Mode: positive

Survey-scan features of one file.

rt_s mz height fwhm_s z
896 538.542 2.3e1 6 -
897 542.199 4.9e1 14 -
897 767.458 3.4e1 8 -
897 632.614 2.1e1 15 -
897 596.603 1.9e1 6 -
897 638.643 1.9e1 5 -
898 641.122 3.0e1 16 -
898 991.542 1.9e1 4 -
898 141.987 7.6e1 4 -
898 899.542 2.6e1 5 -
898 494.474 2.5e1 11 -
899 536.507 3.3e1 6 -
899 482.469 2.5e1 18 -
899 554.570 2.2e1 5 -
899 582.602 2.1e1 9 -
899 496.485 3.1e1 13 -
899 552.544 2.9e1 10 -
899 590.567 2.6e1 9 -
899 602.559 2.4e1 5 -
899 570.499 1.9e1 3 -
900 186.982 5.1e1 20 -
900 485.281 4.3e1 9 -
900 560.512 2.0e1 6 -
900 302.977 6.3e1 30 -
900 508.484 2.9e1 3 -
900 574.529 2.3e1 5 -
900 560.523 1.9e1 4 -
901 354.334 7.7e1 6 -
901 554.561 2.6e1 6 -
901 354.338 6.2e1 4 -
901 449.262 5.0e1 22 1
901 580.582 3.1e1 4 -
901 550.535 3.0e1 4 -
901 779.532 2.5e1 8 -
901 580.210 2.4e1 7 -
901 644.608 2.3e1 11 -
901 563.532 1.9e1 6 -
902 529.254 4.1e1 6 -
902 433.229 2.1e1 8 -
902 243.884 8.5e1 7 1
902 284.912 4.6e1 28 -
902 335.167 4.2e1 5 -
902 271.091 3.7e1 5 -
902 526.525 2.8e1 6 -
902 506.480 2.4e1 10 -
903 485.293 5.2e1 8 -
903 311.255 3.8e1 3 -
903 568.580 2.5e1 6 -
903 733.441 2.5e1 8 -
903 737.475 6.7e1 7 -
903 302.980 5.2e1 3 -
903 165.995 4.5e1 4 -
903 562.533 3.4e1 13 -
903 338.341 2.3e1 5 -
904 336.323 4.6e1 7 -
904 223.990 3.3e1 20 -
904 767.450 2.6e1 6 -
904 243.887 8.7e1 36 -
904 622.627 3.5e1 15 -
904 304.972 2.6e1 5 -
904 609.613 2.2e1 4 -
905 142.990 5.3e1 5 -
905 542.212 3.7e1 4 3
905 598.449 3.7e1 7 -
905 594.596 3.4e1 4 -
905 100.961 3.0e1 6 -
905 658.611 2.2e1 3 -
905 674.652 2.1e1 6 -
905 115.966 6.3e1 35 -
905 550.528 3.4e1 4 -
905 630.595 2.4e1 5 -
905 574.535 2.2e1 5 -
905 700.682 1.9e1 5 -
906 543.205 6.2e1 13 -
906 648.652 3.1e1 5 -
906 566.567 2.9e1 4 -
906 560.519 2.7e1 4 -
906 117.961 2.6e1 7 -
906 282.282 6.7e1 5 -
906 485.283 5.0e1 9 -
906 622.263 4.5e1 5 -
906 101.010 4.0e1 44 -
906 991.560 3.1e1 8 1
906 520.487 2.5e1 14 -
906 286.905 2.3e1 3 -
906 684.146 2.0e1 7 -
907 713.481 6.5e1 7 1
907 100.011 5.9e1 47 -
907 730.506 5.3e1 7 -
907 142.993 4.5e1 21 -
907 551.437 4.4e1 5 -
907 524.513 3.9e1 6 1
907 453.779 3.6e1 6 -
907 509.275 3.4e1 5 -
907 552.439 2.7e1 6 -
907 660.636 2.0e1 4 -
907 647.622 2.0e1 15 -
907 256.912 1.9e1 4 -
907 643.255 4.0e1 4 -
907 522.504 3.3e1 12 -
907 620.257 3.2e1 4 -
907 532.495 2.3e1 8 -
907 457.252 2.3e1 5 -
908 265.254 4.3e1 4 -
908 114.015 3.1e1 26 -
908 646.624 2.4e1 5 -
908 286.911 2.2e1 4 -
908 467.274 5.9e1 14 -
908 186.983 5.5e1 4 -
908 465.253 4.2e1 3 -
908 550.522 3.6e1 2 -
908 554.435 3.4e1 8 1
908 602.553 3.0e1 6 -
908 581.577 2.2e1 5 -
909 529.258 5.1e1 6 -
909 632.601 3.4e1 13 -
909 611.466 3.4e1 9 -
909 641.139 2.9e1 4 -
909 540.551 2.7e1 3 -
909 156.991 2.2e1 25 -
909 559.383 4.4e1 10 -
909 618.599 3.2e1 7 -
910 554.429 3.1e1 7 -
910 546.500 2.8e1 5 -
910 618.589 2.6e1 5 -
910 991.542 3.5e1 15 -
910 580.580 3.4e1 8 -
910 190.003 3.0e1 3 -
910 331.282 2.8e1 3 -
910 239.237 2.4e1 9 -
910 629.171 2.0e1 4 -
911 145.958 5.5e1 6 -
911 144.982 4.0e1 4 -
911 100.958 3.0e1 12 -
911 117.959 2.7e1 8 -
911 532.478 2.6e1 7 -
911 539.541 2.3e1 5 -
911 314.278 7.5e1 29 1
911 186.982 6.4e1 19 -
911 245.881 4.5e1 26 -
911 536.523 3.9e1 11 -
911 608.605 3.4e1 14 -
911 594.596 3.3e1 3 -
911 621.610 2.4e1 11 -
911 156.996 2.1e1 9 -
911 525.524 2.1e1 4 -
911 567.563 2.1e1 18 -
912 542.210 4.7e1 3 -
912 608.618 3.4e1 4 -
912 138.980 3.3e1 12 -
912 970.581 2.5e1 6 -
912 468.276 1.9e1 7 -
912 101.507 4.8e1 28 -
912 223.994 3.8e1 4 -
912 510.500 3.7e1 22 -
912 526.535 3.2e1 7 -
912 580.212 3.1e1 11 -
912 582.593 3.1e1 9 -
912 494.459 2.9e1 4 -
913 522.503 4.2e1 16 -
913 641.130 2.6e1 9 -
913 600.417 8.6e1 6 1
913 599.412 7.1e1 4 -
913 590.562 3.8e1 13 -
913 616.403 3.7e1 3 -
913 552.550 3.6e1 6 -
913 512.516 3.0e1 7 -
913 831.528 2.9e1 4 -
913 549.513 2.5e1 6 -
913 551.536 2.3e1 5 -
913 672.633 2.1e1 17 -
914 182.965 5.8e1 18 -
914 633.416 5.6e1 5 1
914 540.549 3.6e1 7 -
914 509.286 3.4e1 3 -
914 578.558 3.0e1 4 -
914 516.353 2.7e1 7 -
914 623.624 2.4e1 6 -
914 544.203 2.3e1 17 -
914 484.486 2.2e1 10 -
914 383.254 2.1e1 6 -
914 871.494 6.2e1 4 -
914 165.991 4.5e1 6 -
914 634.622 4.5e1 15 -
914 537.514 2.5e1 7 -
914 866.554 2.3e1 3 -
915 508.485 4.0e1 27 -
915 634.634 3.9e1 8 -
915 534.498 3.7e1 5 -
915 453.782 3.6e1 9 -
915 510.399 2.4e1 5 -
915 563.536 2.2e1 9 -
915 165.993 5.3e1 22 -
915 638.638 2.6e1 5 -
916 145.956 5.4e1 5 -
916 552.541 4.1e1 2 -
916 662.651 3.2e1 8 -
916 546.504 3.1e1 5 -
916 650.646 2.9e1 8 -
916 520.481 2.6e1 4 -
